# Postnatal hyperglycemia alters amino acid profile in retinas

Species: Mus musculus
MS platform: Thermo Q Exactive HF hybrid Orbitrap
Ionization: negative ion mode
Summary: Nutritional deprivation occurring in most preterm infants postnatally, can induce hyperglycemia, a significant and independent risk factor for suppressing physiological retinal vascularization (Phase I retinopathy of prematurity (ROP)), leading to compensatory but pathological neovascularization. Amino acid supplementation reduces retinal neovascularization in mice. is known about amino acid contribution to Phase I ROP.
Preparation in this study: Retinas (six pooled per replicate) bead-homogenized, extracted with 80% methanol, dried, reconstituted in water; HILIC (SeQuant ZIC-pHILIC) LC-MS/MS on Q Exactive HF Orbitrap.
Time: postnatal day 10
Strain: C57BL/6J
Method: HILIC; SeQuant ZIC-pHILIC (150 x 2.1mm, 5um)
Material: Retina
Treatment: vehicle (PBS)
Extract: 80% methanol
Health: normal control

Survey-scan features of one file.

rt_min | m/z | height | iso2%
11.60 | 132.0555 | 6.4e4 | -
11.60 | 338.0725 | 6.2e4 | -
11.60 | 258.0379 | 4.8e4 | -
11.60 | 302.0546 | 4.4e4 | -
11.60 | 341.1083 | 4.1e4 | -
11.60 | 131.0181 | 1.8e4 | -
11.62 | 328.1276 | 7.5e4 | -
11.62 | 308.0983 | 6.1e4 | -
11.62 | 468.1292 | 3.1e4 | -
11.62 | 128.0077 | 3.0e4 | -
11.62 | 94.9627 | 3.0e4 | -
11.62 | 89.0080 | 1.5e4 | -
11.66 | 293.0988 | 1.3e5 | -
11.66 | 113.0345 | 1.0e5 | -
11.66 | 454.1264 | 9.1e4 | -
11.66 | 91.0290 | 4.5e4 | -
11.66 | 151.0551 | 4.4e4 | -
11.66 | 102.0360 | 4.3e4 | -
11.66 | 171.0665 | 3.7e4 | -
11.66 | 107.0653 | 3.6e4 | -
11.66 | 247.0929 | 2.9e4 | -
11.66 | 120.0555 | 2.9e4 | -
11.68 | 83.0239 | 7.7e4 | -
11.68 | 469.1260 | 5.0e4 | -
11.68 | 92.0242 | 4.7e4 | -
11.68 | 343.0755 | 4.2e4 | -
11.68 | 353.5438 | 3.8e4 | -
11.68 | 905.0533 | 3.3e4 | -
11.68 | 129.0909 | 3.2e4 | -
11.68 | 309.0691 | 2.9e4 | -
11.68 | 461.7735 | 2.7e4 | -
11.68 | 418.1021 | 2.0e4 | -
11.68 | 213.0161 | 1.9e4 | -
11.68 | 82.0286 | 1.5e4 | -
11.70 | 349.0885 | 1.1e5 | -
11.70 | 102.0737 | 5.0e4 | -
11.70 | 366.0675 | 3.6e4 | -
11.70 | 81.0446 | 3.3e4 | -
11.70 | 202.0024 | 3.2e4 | -
11.70 | 128.0606 | 3.0e4 | -
11.70 | 226.2679 | 2.5e4 | -
11.70 | 157.1304 | 2.4e4 | -
11.70 | 164.0706 | 2.2e4 | -
11.70 | 91.0387 | 1.8e4 | -
11.70 | 100.5639 | 1.7e4 | -
11.70 | 131.0707 | 1.5e4 | -
11.73 | 154.0264 | 7.2e4 | -
11.73 | 244.1260 | 5.9e4 | -
11.73 | 262.9729 | 3.1e4 | -
11.73 | 100.0392 | 2.4e4 | -
11.76 | 123.9920 | 7.2e4 | -
11.76 | 351.0936 | 6.5e4 | -
11.76 | 314.1120 | 6.2e4 | -
11.76 | 173.9148 | 6.0e4 | -
11.76 | 659.2318 | 5.5e4 | -
11.76 | 173.9568 | 4.9e4 | -
11.76 | 512.1777 | 4.4e4 | -
11.76 | 196.0217 | 4.4e4 | -
11.76 | 145.9807 | 4.0e4 | -
11.76 | 145.9492 | 3.8e4 | -
11.76 | 228.0636 | 3.8e4 | -
11.76 | 245.0558 | 3.6e4 | -
11.76 | 226.0480 | 3.5e4 | -
11.76 | 241.0113 | 3.1e4 | -
11.76 | 548.1909 | 2.9e4 | -
11.76 | 186.9991 | 2.7e4 | -
11.76 | 85.0113 | 2.2e4 | -
11.76 | 335.1257 | 2.2e4 | -
11.76 | 94.9918 | 2.0e4 | -
11.76 | 133.8865 | 2.0e4 | -
11.76 | 490.1396 | 1.9e4 | -
11.76 | 84.0443 | 1.7e4 | -
11.78 | 357.1066 | 1.2e5 | -
11.78 | 168.0423 | 1.1e5 | -
11.78 | 243.0746 | 6.3e4 | -
11.78 | 174.1653 | 5.6e4 | -
11.78 | 365.1246 | 5.3e4 | -
11.78 | 102.0364 | 5.1e4 | -
11.78 | 175.0014 | 3.6e4 | -
11.78 | 200.0685 | 2.0e4 | -
11.81 | 280.0353 | 1.3e5 | -
11.81 | 462.1495 | 3.7e4 | -
11.81 | 98.9726 | 3.7e4 | -
11.83 | 180.9511 | 3.7e4 | -
11.83 | 182.1023 | 2.9e4 | -
11.83 | 278.5281 | 2.6e4 | -
11.83 | 283.1045 | 2.5e4 | -
11.83 | 322.0361 | 2.5e4 | -
11.83 | 127.8961 | 2.5e4 | -
11.83 | 181.0130 | 2.4e4 | -
11.83 | 257.0904 | 2.0e4 | -
11.83 | 279.0830 | 1.8e4 | -
11.83 | 118.9504 | 1.8e4 | -
11.85 | 131.0338 | 5.4e4 | -
11.85 | 301.0651 | 4.8e4 | -
11.85 | 243.9911 | 4.8e4 | -
11.85 | 171.1015 | 1.9e4 | -
11.85 | 123.9817 | 1.8e4 | -
11.87 | 300.0487 | 1.4e5 | -
11.87 | 150.0331 | 5.9e4 | -
11.87 | 173.9157 | 3.8e4 | -
11.87 | 329.0599 | 3.0e4 | -
11.87 | 161.0557 | 2.9e4 | -
11.87 | 440.1105 | 2.7e4 | -
11.87 | 343.1271 | 2.0e4 | -
11.89 | 408.1650 | 1.9e4 | -
11.92 | 343.0909 | 5.7e4 | -
11.92 | 247.0389 | 5.0e4 | -
11.92 | 448.1336 | 4.4e4 | -
11.92 | 337.0779 | 4.2e4 | -
11.92 | 231.9548 | 4.1e4 | -
11.92 | 116.9274 | 4.0e4 | -
11.92 | 267.0717 | 3.8e4 | -
11.92 | 354.0723 | 3.3e4 | -
11.92 | 279.0264 | 2.9e4 | -
11.92 | 88.0542 | 2.9e4 | -
11.92 | 142.0498 | 2.8e4 | -
11.92 | 318.0592 | 2.5e4 | -
11.92 | 256.2359 | 2.4e4 | -
11.92 | 88.0245 | 2.2e4 | -
11.92 | 321.1300 | 1.9e4 | -
11.92 | 269.0887 | 1.5e4 | -
11.95 | 265.0674 | 1.4e5 | -
11.95 | 558.0646 | 1.2e5 | -
11.95 | 133.0261 | 1.2e5 | -
11.95 | 92.0463 | 7.3e4 | -
11.95 | 264.1086 | 5.4e4 | -
11.95 | 397.1138 | 4.7e4 | -
11.95 | 609.0882 | 3.1e4 | -
11.95 | 272.0538 | 2.6e4 | -
11.95 | 358.1366 | 2.4e4 | -
11.95 | 74.0349 | 2.3e4 | -
11.95 | 350.1136 | 2.0e4 | -
11.95 | 257.0445 | 2.0e4 | -
11.95 | 470.1154 | 1.7e4 | -
11.95 | 139.0436 | 1.6e4 | -
11.97 | 162.0220 | 5.7e4 | -
11.97 | 308.0984 | 5.3e4 | -
11.97 | 136.0361 | 5.0e4 | -
11.97 | 326.0255 | 4.2e4 | -
11.97 | 216.0118 | 4.1e4 | -
11.97 | 296.0206 | 3.8e4 | -
11.97 | 308.0621 | 3.6e4 | -
11.97 | 202.0348 | 3.2e4 | -
11.97 | 278.0514 | 2.8e4 | -
11.97 | 163.0615 | 1.9e4 | -
11.97 | 91.0385 | 1.8e4 | -
11.97 | 119.0160 | 1.8e4 | -
11.97 | 551.0367 | 1.8e4 | -
11.97 | 72.0079 | 1.7e4 | -
11.97 | 440.1549 | 1.6e4 | -
11.97 | 220.9622 | 1.6e4 | -
11.97 | 272.0886 | 1.5e4 | -
11.99 | 324.0569 | 1.1e5 | -
11.99 | 170.9647 | 5.6e4 | -
11.99 | 347.0859 | 5.6e4 | -
11.99 | 132.1118 | 5.5e4 | -
11.99 | 290.0337 | 5.1e4 | -
11.99 | 478.0898 | 3.2e4 | -
11.99 | 94.9630 | 2.8e4 | -
11.99 | 192.9874 | 2.8e4 | -
11.99 | 581.0420 | 2.6e4 | -
11.99 | 96.9836 | 2.0e4 | -
11.99 | 193.0230 | 1.9e4 | -
11.99 | 354.0262 | 1.7e4 | -
11.99 | 292.0600 | 1.7e4 | -
11.99 | 384.0312 | 1.6e4 | -
12.02 | 248.9832 | 1.5e5 | -
12.02 | 362.0492 | 1.1e5 | -
12.02 | 386.0622 | 8.3e4 | -
12.02 | 372.1145 | 7.9e4 | -
12.02 | 194.0120 | 7.4e4 | -
12.02 | 309.0541 | 6.1e4 | -
12.02 | 504.0776 | 6.0e4 | -
12.02 | 206.0120 | 4.8e4 | -
12.02 | 369.0677 | 4.3e4 | -
12.02 | 136.0320 | 4.2e4 | -
12.02 | 131.9468 | 3.9e4 | -
12.02 | 77.0273 | 3.7e4 | -
12.02 | 323.0551 | 3.6e4 | -
12.02 | 291.0830 | 3.6e4 | -
12.02 | 305.9952 | 2.9e4 | -
12.02 | 213.9912 | 2.9e4 | -
12.02 | 261.0724 | 2.8e4 | -
12.02 | 212.9618 | 2.8e4 | -
12.02 | 254.0336 | 2.5e4 | -
12.02 | 326.9607 | 2.4e4 | -
12.02 | 223.0453 | 2.3e4 | -
12.02 | 134.0357 | 2.0e4 | -
12.02 | 123.0552 | 1.7e4 | -
12.02 | 235.1697 | 1.7e4 | -
12.02 | 199.0062 | 1.7e4 | -
12.02 | 110.0235 | 1.6e4 | -
12.02 | 194.0038 | 1.6e4 | -
12.04 | 401.0252 | 8.4e4 | -
12.04 | 212.5067 | 7.7e4 | -
12.04 | 347.0384 | 4.5e4 | -
12.04 | 254.0149 | 3.7e4 | -
12.04 | 411.0907 | 3.3e4 | -
12.04 | 270.9314 | 3.2e4 | -
12.04 | 214.1055 | 3.1e4 | -
12.04 | 598.0363 | 3.0e4 | -
12.04 | 119.0338 | 2.8e4 | -
12.04 | 74.0353 | 2.7e4 | -
12.04 | 402.9867 | 2.3e4 | -
12.04 | 641.0786 | 1.8e4 | -
12.04 | 116.0453 | 1.7e4 | -
12.04 | 302.0727 | 1.7e4 | -
12.04 | 105.0181 | 1.5e4 | -
12.07 | 174.0161 | 7.5e4 | -
12.07 | 448.0040 | 5.7e4 | -
12.07 | 171.0453 | 3.7e4 | -
12.07 | 94.9962 | 3.0e4 | -
12.07 | 426.1795 | 2.5e4 | -
12.07 | 140.0107 | 2.4e4 | -
12.07 | 104.0532 | 2.3e4 | -
12.07 | 210.0326 | 2.2e4 | -
12.07 | 478.0480 | 2.1e4 | -
12.07 | 88.9868 | 2.0e4 | -
12.07 | 421.0390 | 1.6e4 | -
12.07 | 148.0506 | 1.5e4 | -
12.09 | 538.0848 | 9.3e4 | -
12.09 | 182.0119 | 5.4e4 | -
12.09 | 555.0091 | 5.1e4 | -
12.09 | 503.9999 | 5.1e4 | -
12.09 | 236.0300 | 5.0e4 | -
12.09 | 290.9674 | 4.9e4 | -
12.09 | 239.0768 | 4.4e4 | -
12.09 | 323.1318 | 4.2e4 | -
12.09 | 93.0177 | 4.1e4 | -
12.09 | 146.0270 | 3.8e4 | -
12.09 | 366.0386 | 3.5e4 | -
12.09 | 306.9891 | 2.7e4 | -
12.09 | 260.0229 | 2.6e4 | -
12.09 | 177.0394 | 2.5e4 | -
12.09 | 150.9934 | 2.3e4 | -
12.09 | 444.0672 | 2.1e4 | -
12.09 | 429.1043 | 2.0e4 | -
12.09 | 446.1180 | 1.9e4 | -
12.09 | 221.0661 | 1.8e4 | -
12.09 | 498.0768 | 1.7e4 | -
12.11 | 381.0437 | 9.9e4 | -
12.11 | 553.0482 | 9.5e4 | -
12.11 | 382.0449 | 5.9e4 | -
12.11 | 307.1144 | 5.3e4 | -
12.11 | 499.0610 | 4.8e4 | -
12.11 | 366.0497 | 3.2e4 | -
12.11 | 430.1020 | 2.4e4 | -
12.11 | 420.0367 | 1.9e4 | -
12.14 | 192.0129 | 3.7e4 | -
12.14 | 144.0268 | 2.4e4 | -
12.14 | 104.0149 | 2.3e4 | -
12.14 | 385.0502 | 1.9e4 | -
12.14 | 489.1606 | 1.6e4 | -
12.14 | 68.0493 | 1.5e4 | -
12.14 | 496.9940 | 1.5e4 | -
12.16 | 259.0221 | 7.4e4 | -
12.16 | 280.0226 | 5.6e4 | -
12.16 | 750.0588 | 5.2e4 | -
12.16 | 166.0136 | 5.0e4 | -
12.16 | 324.0258 | 4.7e4 | -
12.16 | 597.0747 | 4.7e4 | -
12.16 | 448.0433 | 4.2e4 | -
12.16 | 162.0397 | 3.9e4 | -
12.16 | 707.0324 | 2.9e4 | -
12.16 | 96.9589 | 2.2e4 | -
12.16 | 563.1134 | 2.1e4 | -
12.16 | 122.0236 | 2.1e4 | -
12.16 | 506.0946 | 2.0e4 | -
12.16 | 189.0032 | 1.8e4 | -
12.16 | 161.0090 | 1.7e4 | -
12.19 | 345.0103 | 1.1e5 | -
12.19 | 211.0006 | 1.1e5 | -
12.19 | 531.0508 | 7.7e4 | -
12.19 | 598.1409 | 4.8e4 | -
12.19 | 429.0579 | 4.6e4 | -
12.19 | 518.0611 | 3.7e4 | -
12.19 | 323.1353 | 3.4e4 | -
12.19 | 149.0328 | 2.8e4 | -
12.19 | 250.0928 | 2.8e4 | -
12.19 | 243.0981 | 2.1e4 | -
12.19 | 605.8043 | 2.0e4 | -
12.19 | 204.0699 | 1.5e4 | -
12.19 | 91.0383 | 1.5e4 | -
12.21 | 111.0188 | 1.0e5 | -
12.21 | 107.0351 | 7.9e4 | -
12.21 | 117.0416 | 5.4e4 | -
12.21 | 94.9625 | 3.1e4 | -
12.21 | 68.9945 | 2.1e4 | -
12.21 | 399.1189 | 2.1e4 | -
12.21 | 422.9537 | 1.7e4 | -
12.21 | 930.1112 | 1.5e4 | -
12.23 | 498.1246 | 2.1e4 | -
12.23 | 247.0486 | 1.9e4 | -
12.23 | 120.9797 | 1.6e4 | -
12.23 | 136.5475 | 1.6e4 | -
12.26 | 471.0657 | 6.8e4 | -
12.26 | 192.0171 | 5.2e4 | -
12.26 | 191.9963 | 4.4e4 | -
12.26 | 185.0559 | 4.1e4 | -
12.26 | 296.0861 | 4.0e4 | -
12.26 | 341.1086 | 2.0e4 | -
12.26 | 606.3400 | 1.7e4 | -
12.26 | 338.0549 | 1.5e4 | -
12.28 | 232.0099 | 5.5e4 | -
12.28 | 196.0695 | 3.2e4 | -
12.28 | 148.0426 | 2.3e4 | -
12.28 | 174.9850 | 2.2e4 | -
12.30 | 278.0337 | 9.5e4 | -
12.30 | 628.0567 | 6.4e4 | -
12.30 | 125.8991 | 5.0e4 | -
12.30 | 493.0267 | 4.2e4 | -
12.30 | 306.0662 | 3.2e4 | -
12.30 | 282.0409 | 2.1e4 | -
12.30 | 400.0553 | 2.0e4 | -
12.30 | 139.0001 | 1.7e4 | -
12.30 | 360.0159 | 1.6e4 | -
12.30 | 303.1306 | 1.5e4 | -
12.32 | 103.0389 | 8.8e4 | -
12.32 | 96.9762 | 7.0e4 | -
12.32 | 251.0032 | 4.2e4 | -
12.32 | 328.9806 | 1.9e4 | -
12.32 | 465.0648 | 1.6e4 | -
12.34 | 107.0351 | 1.1e5 | -
12.34 | 361.0177 | 8.7e4 | -
12.34 | 117.0414 | 7.3e4 | -
12.34 | 379.0282 | 5.6e4 | -
12.34 | 132.0556 | 4.2e4 | -
12.34 | 145.0507 | 3.0e4 | -
12.34 | 94.9965 | 2.7e4 | -
12.34 | 317.0275 | 2.2e4 | -
12.34 | 91.0288 | 2.0e4 | -
12.34 | 295.0666 | 1.6e4 | -
12.34 | 157.0499 | 1.6e4 | -
12.36 | 258.0380 | 9.6e4 | -
12.36 | 116.9957 | 6.5e4 | -
12.36 | 146.9972 | 4.9e4 | -
12.36 | 339.0567 | 2.9e4 | -
12.36 | 94.9630 | 2.9e4 | -
12.36 | 397.1298 | 2.7e4 | -
12.38 | 168.9897 | 1.5e5 | -
12.38 | 334.1254 | 1.4e5 | -
12.40 | 166.0533 | 9.7e4 | -
12.40 | 313.0037 | 2.4e4 | -
12.40 | 526.1526 | 1.6e4 | -
12.40 | 317.1098 | 1.5e4 | -
12.43 | 129.0442 | 2.3e4 | -
12.43 | 294.9931 | 1.8e4 | -
12.45 | 171.0401 | 8.2e4 | -
12.45 | 173.0153 | 6.2e4 | -
12.45 | 243.0270 | 6.0e4 | -
12.45 | 189.0508 | 4.7e4 | -
12.45 | 390.9813 | 2.5e4 | -
12.45 | 166.9564 | 2.2e4 | -
12.45 | 156.9420 | 1.8e4 | -
12.47 | 369.0215 | 7.1e4 | -
12.47 | 367.0515 | 4.8e4 | -
12.47 | 147.0396 | 4.4e4 | -
12.47 | 260.0884 | 3.9e4 | -
12.47 | 190.9722 | 3.4e4 | -
12.47 | 162.9590 | 2.8e4 | -
12.47 | 191.0675 | 2.6e4 | -
12.47 | 188.9385 | 2.2e4 | -
12.47 | 337.0411 | 2.0e4 | -
12.47 | 391.0038 | 1.9e4 | -
12.47 | 128.9923 | 1.8e4 | -
12.47 | 91.0055 | 1.6e4 | -
12.47 | 198.9534 | 1.5e4 | -
12.50 | 172.9569 | 9.4e4 | -
12.50 | 382.9955 | 5.6e4 | -
12.50 | 364.9846 | 5.2e4 | -
12.50 | 213.0009 | 3.4e4 | -
12.50 | 98.9656 | 2.9e4 | -
12.50 | 184.9670 | 1.9e4 | -
12.50 | 254.0149 | 1.8e4 | -
12.52 | 253.0495 | 1.2e5 | -
12.52 | 90.9702 | 1.1e5 | -
12.52 | 229.0823 | 1.1e5 | -
12.52 | 152.9794 | 8.8e4 | -
12.52 | 385.0622 | 3.4e4 | -
12.52 | 192.9721 | 3.3e4 | -
12.52 | 293.0124 | 3.0e4 | -
12.52 | 211.0337 | 2.8e4 | -
12.52 | 122.9664 | 2.5e4 | -
12.52 | 252.9937 | 1.7e4 | -
12.52 | 441.0497 | 1.7e4 | -
12.54 | 191.0660 | 4.2e4 | -
12.54 | 208.0455 | 3.9e4 | -
12.54 | 93.0177 | 3.4e4 | -
12.54 | 94.9959 | 3.1e4 | -
12.54 | 87.0221 | 1.8e4 | -
12.54 | 423.0390 | 1.7e4 | -
12.54 | 131.0224 | 1.6e4 | -
12.54 | 209.0834 | 1.5e4 | -
12.57 | 109.0395 | 6.1e4 | -
12.57 | 92.0242 | 4.3e4 | -
12.57 | 132.0555 | 3.6e4 | -
12.57 | 129.0448 | 2.6e4 | -
12.57 | 145.0507 | 2.6e4 | -
12.57 | 163.0616 | 2.3e4 | -
